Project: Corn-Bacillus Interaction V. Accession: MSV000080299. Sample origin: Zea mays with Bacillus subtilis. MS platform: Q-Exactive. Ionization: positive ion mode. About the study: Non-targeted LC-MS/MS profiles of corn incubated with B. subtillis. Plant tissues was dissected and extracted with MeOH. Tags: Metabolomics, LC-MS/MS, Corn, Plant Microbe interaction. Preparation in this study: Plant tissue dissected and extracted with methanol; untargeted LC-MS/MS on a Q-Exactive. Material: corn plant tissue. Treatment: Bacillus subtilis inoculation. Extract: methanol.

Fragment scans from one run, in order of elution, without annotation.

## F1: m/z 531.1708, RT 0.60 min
112.037 21; 147.046 8; 188.034 8; 204.063 55; 205.068 4; 229.062 7; 259.069 42; 260.074 4
277.085 100; 278.086 12

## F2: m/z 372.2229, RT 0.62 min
103.076 6; 117.034 2; 135.046 7; 138.056 8; 145.029 10; 163.039 100; 164.042 9; 165.115 15
166.050 21; 168.031 2

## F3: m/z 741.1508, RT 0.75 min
185.042 51; 203.054 12; 231.051 29; 256.017 20; 280.017 33; 282.050 20; 298.028 24; 382.076 100
419.038 17; 437.040 33

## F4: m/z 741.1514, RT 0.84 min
185.042 66; 203.052 18; 231.048 34; 280.017 15; 282.050 10; 298.029 9; 382.075 100; 383.079 20
419.031 14; 437.040 20

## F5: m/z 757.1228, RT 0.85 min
226.006 36; 238.002 35; 240.022 47; 244.017 30; 256.013 69; 265.997 67; 268.013 28; 280.012 100
298.023 67; 457.017 48

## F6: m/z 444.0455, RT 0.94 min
161.021 100; 163.039 58; 234.037 53; 240.021 12; 256.013 21; 258.033 11; 280.012 24; 284.991 14
298.023 17; 314.022 9

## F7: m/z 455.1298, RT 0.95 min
138.055 67; 152.071 19; 157.050 28; 163.039 65; 166.050 44; 171.065 100; 208.060 24; 258.075 21
263.091 43; 291.091 33

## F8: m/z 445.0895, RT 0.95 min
140.069 17; 147.045 11; 161.021 83; 162.026 8; 163.039 100; 234.040 30; 240.021 8; 256.017 21
284.991 8; 296.011 9

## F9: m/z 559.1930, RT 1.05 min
144.081 3; 146.060 23; 147.065 3; 159.094 3; 163.039 9; 188.047 3; 188.071 100; 189.074 15
205.097 26; 206.101 4

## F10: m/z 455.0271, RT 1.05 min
145.029 10; 163.039 98; 164.042 10; 171.065 23; 234.972 10; 237.007 20; 252.979 10; 275.973 11
294.094 100; 295.103 9

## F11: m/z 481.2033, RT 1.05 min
140.070 12; 163.039 23; 164.044 10; 259.122 5; 277.129 53; 278.138 11; 302.125 30; 319.151 100
320.154 23; 481.205 29

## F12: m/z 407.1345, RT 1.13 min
85.028 5; 150.019 26; 154.052 10; 167.021 15; 182.045 100; 183.048 10; 210.040 82; 211.043 10
228.050 28; 237.007 18

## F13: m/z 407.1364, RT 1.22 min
85.028 6; 150.019 28; 154.050 10; 167.021 16; 182.045 100; 183.048 8; 210.040 85; 211.044 10
228.050 26; 237.007 5

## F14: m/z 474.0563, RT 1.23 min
98.975 37; 270.028 91; 286.022 89; 288.039 75; 292.017 36; 308.012 30; 310.023 100; 326.018 48
328.034 63; 345.130 91

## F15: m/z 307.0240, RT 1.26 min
84.960 100; 102.971 22; 150.993 20; 240.990 36; 256.016 21; 267.002 41; 274.028 26; 284.007 72
285.012 47; 302.017 58

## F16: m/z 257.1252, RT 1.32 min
84.961 20; 140.070 100; 194.947 8; 216.953 10; 217.964 6; 218.932 6; 234.935 6; 234.961 26

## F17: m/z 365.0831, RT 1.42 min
90.977 38; 150.821 22; 154.124 22; 203.056 100; 205.099 24; 300.158 22; 301.832 25; 341.943 24

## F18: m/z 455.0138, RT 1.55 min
163.039 64; 177.057 10; 218.997 15; 237.007 90; 238.015 10; 255.018 100; 256.024 11; 273.028 66
321.028 12; 339.039 14

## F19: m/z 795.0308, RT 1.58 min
163.039 100; 164.043 14; 234.969 35; 251.975 21; 252.979 52; 290.995 35; 316.974 26; 317.986 11
378.990 28; 424.979 22

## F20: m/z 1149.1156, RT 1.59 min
135.044 11; 163.039 100; 164.042 9; 177.007 9; 237.007 56; 255.018 24; 273.028 10; 409.008 9
436.987 10; 454.998 34

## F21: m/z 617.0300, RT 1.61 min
150.991 40; 158.997 25; 163.039 100; 177.007 29; 220.997 24; 237.007 70; 255.017 28; 264.986 41
282.997 21; 454.998 73

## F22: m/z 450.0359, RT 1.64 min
163.039 31; 184.976 24; 202.986 29; 237.007 27; 255.017 100; 256.020 12; 273.028 84; 274.031 10
321.028 15; 339.039 12

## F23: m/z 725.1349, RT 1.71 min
147.044 100; 163.039 28; 164.036 9; 210.007 14; 240.018 20; 250.002 13; 385.034 12; 425.029 22
443.040 27; 545.073 11

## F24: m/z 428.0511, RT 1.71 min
177.055 75; 222.007 20; 224.023 16; 240.018 100; 258.028 24; 280.012 33; 298.023 43; 322.023 33
340.034 22; 343.166 22

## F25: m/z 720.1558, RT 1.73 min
147.044 5; 169.026 4; 185.042 10; 186.016 3; 203.053 3; 231.011 9; 231.051 4; 366.080 100
367.083 19; 377.091 9

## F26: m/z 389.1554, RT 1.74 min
136.039 14; 145.028 9; 149.023 20; 154.050 100; 161.060 18; 163.039 35; 164.034 11; 177.055 18
193.086 11; 215.053 10

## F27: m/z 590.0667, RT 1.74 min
222.011 20; 224.023 20; 240.018 100; 258.028 21; 280.012 36; 298.023 34; 322.023 63; 340.034 35
391.993 23; 572.057 22

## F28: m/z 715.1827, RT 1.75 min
119.049 3; 136.039 3; 147.044 70; 148.048 7; 163.039 15; 164.034 100; 165.038 9; 182.045 53
183.048 6

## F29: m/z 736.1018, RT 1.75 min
147.044 100; 163.039 46; 177.055 40; 240.018 43; 280.012 18; 298.022 22; 322.023 31; 340.040 18
366.079 21; 572.055 21

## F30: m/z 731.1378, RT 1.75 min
147.044 27; 169.026 39; 170.029 5; 215.053 6; 231.011 100; 232.014 7; 377.046 29; 377.084 100
378.049 5; 378.088 19

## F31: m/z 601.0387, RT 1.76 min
147.044 100; 150.991 22; 177.007 27; 239.023 22; 255.018 47; 264.987 25; 273.028 33; 411.062 34
429.071 23; 454.998 37

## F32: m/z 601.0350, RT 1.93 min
131.002 15; 147.044 100; 149.012 12; 150.991 18; 158.997 15; 177.007 17; 239.024 18; 257.033 12
264.986 27; 454.998 33

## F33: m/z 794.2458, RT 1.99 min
166.050 18; 181.037 11; 194.045 19; 196.060 61; 197.064 7; 212.055 11; 224.055 100; 225.059 13
242.066 47; 243.069 6

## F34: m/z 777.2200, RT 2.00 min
166.050 87; 167.053 8; 181.037 12; 194.045 100; 195.048 11; 196.060 58; 212.055 38; 224.055 91
225.059 12; 242.066 21

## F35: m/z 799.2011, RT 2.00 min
185.042 90; 186.046 7; 191.055 15; 203.053 17; 231.048 49; 232.051 4; 396.090 15; 409.097 4
426.101 100; 427.104 21

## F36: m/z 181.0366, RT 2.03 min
80.013 3; 95.013 7; 113.964 3; 135.044 3; 137.047 2; 145.028 3; 163.039 17; 166.014 80
167.017 7; 181.037 100

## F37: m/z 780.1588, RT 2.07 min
166.050 20; 177.055 31; 185.042 100; 194.048 16; 199.040 15; 203.053 18; 224.059 14; 231.048 71
396.090 84; 397.093 15

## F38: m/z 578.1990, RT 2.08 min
130.067 5; 140.071 9; 157.076 27; 177.055 13; 203.082 100; 204.085 15; 214.071 8; 325.118 12
342.145 26; 343.148 7

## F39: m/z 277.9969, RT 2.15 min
84.960 100; 86.097 5; 102.970 22; 120.981 12; 228.019 3; 240.018 4; 248.053 3; 258.028 3
277.997 3

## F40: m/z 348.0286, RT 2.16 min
151.979 16; 181.990 40; 209.985 100; 212.001 16; 221.985 19; 237.980 23; 239.996 43; 255.990 46
265.974 34; 307.001 18

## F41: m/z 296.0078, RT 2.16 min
84.960 100; 102.970 20; 120.981 9; 200.030 27; 246.035 7; 256.020 62; 274.030 13; 277.997 12
278.174 9; 296.007 27

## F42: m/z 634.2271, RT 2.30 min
93.034 12; 121.065 12; 149.060 36; 153.091 14; 177.055 33; 181.086 26; 198.053 9; 209.081 100
210.085 16; 216.064 24

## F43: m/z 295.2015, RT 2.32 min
84.960 17; 176.941 13; 204.933 21; 214.919 15; 232.928 100; 250.939 66; 278.174 48; 279.181 14
279.211 11; 280.191 15

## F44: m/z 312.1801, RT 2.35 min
121.065 25; 145.029 22; 177.055 86; 179.070 35; 221.117 88; 222.121 15; 240.018 23; 258.028 17
268.013 100; 286.023 49

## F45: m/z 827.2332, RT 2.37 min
113.021 15; 157.047 17; 169.047 26; 185.042 32; 231.048 29; 246.037 26; 379.088 38; 409.098 100
410.103 29; 440.116 27

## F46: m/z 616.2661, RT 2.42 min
93.034 13; 121.065 21; 149.060 46; 153.091 11; 177.055 39; 181.086 35; 193.086 15; 209.081 100
210.084 14; 293.226 8

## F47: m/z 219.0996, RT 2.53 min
90.977 29; 137.012 14; 146.019 21; 156.031 30; 165.039 100; 172.953 12; 173.096 11; 198.010 10
201.092 15; 219.099 57

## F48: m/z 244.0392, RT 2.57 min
152.004 2; 166.052 3; 167.109 2; 179.997 23; 198.007 100; 199.011 8; 216.018 17; 221.024 5

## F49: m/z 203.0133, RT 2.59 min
84.960 3; 118.023 6; 127.028 16; 132.022 3; 139.984 6; 141.026 50; 147.119 2; 150.031 100
159.037 6; 198.007 7

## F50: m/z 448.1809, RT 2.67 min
85.029 8; 207.138 3; 216.998 3; 231.138 3; 249.148 14; 287.010 3; 287.025 5; 287.055 100
288.058 12; 413.144 4

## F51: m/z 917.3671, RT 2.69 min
315.097 24; 347.131 17; 368.100 40; 369.108 100; 370.111 19; 387.120 17; 401.134 27; 566.212 18
728.265 52; 729.272 24

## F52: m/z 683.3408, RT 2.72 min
107.050 3; 194.046 3; 273.126 3; 287.143 3; 288.150 3; 289.118 7; 304.145 4; 331.082 9
521.296 4; 683.339 100

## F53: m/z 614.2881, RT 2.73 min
145.063 15; 275.179 7; 307.206 20; 309.169 16; 323.178 60; 324.187 17; 341.152 7; 341.189 100
342.199 15; 614.285 83

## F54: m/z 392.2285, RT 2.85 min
85.029 8; 125.061 6; 135.119 25; 136.062 10; 149.023 90; 150.027 18; 152.057 100; 167.034 11
195.138 18; 362.185 13

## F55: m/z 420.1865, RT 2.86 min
121.065 19; 185.135 9; 196.063 8; 203.143 10; 213.131 7; 224.055 9; 231.138 20; 249.148 100
250.152 17; 367.139 8

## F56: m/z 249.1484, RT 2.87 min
81.034 28; 91.055 26; 93.070 35; 105.071 30; 107.049 45; 119.087 25; 121.065 94; 133.065 33
231.142 27; 249.152 100

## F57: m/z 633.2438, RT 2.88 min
84.045 21; 140.070 28; 294.136 55; 337.126 31; 397.147 21; 454.234 100; 472.183 45; 472.253 64
526.196 21; 601.233 71

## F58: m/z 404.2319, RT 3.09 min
152.059 2; 188.057 9; 333.133 10; 334.135 2; 340.177 17; 341.181 4; 351.145 2; 372.203 40
373.206 11; 404.229 100

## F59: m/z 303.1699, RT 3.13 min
95.087 3; 136.102 3; 155.108 2; 164.133 3; 165.141 100; 166.145 10; 191.074 10; 200.132 16
201.134 5; 217.126 3

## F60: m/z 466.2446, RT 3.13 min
261.146 63; 262.149 9; 287.161 29; 294.098 11; 315.157 19; 359.147 23; 361.163 8; 377.157 38
434.218 24; 466.243 100
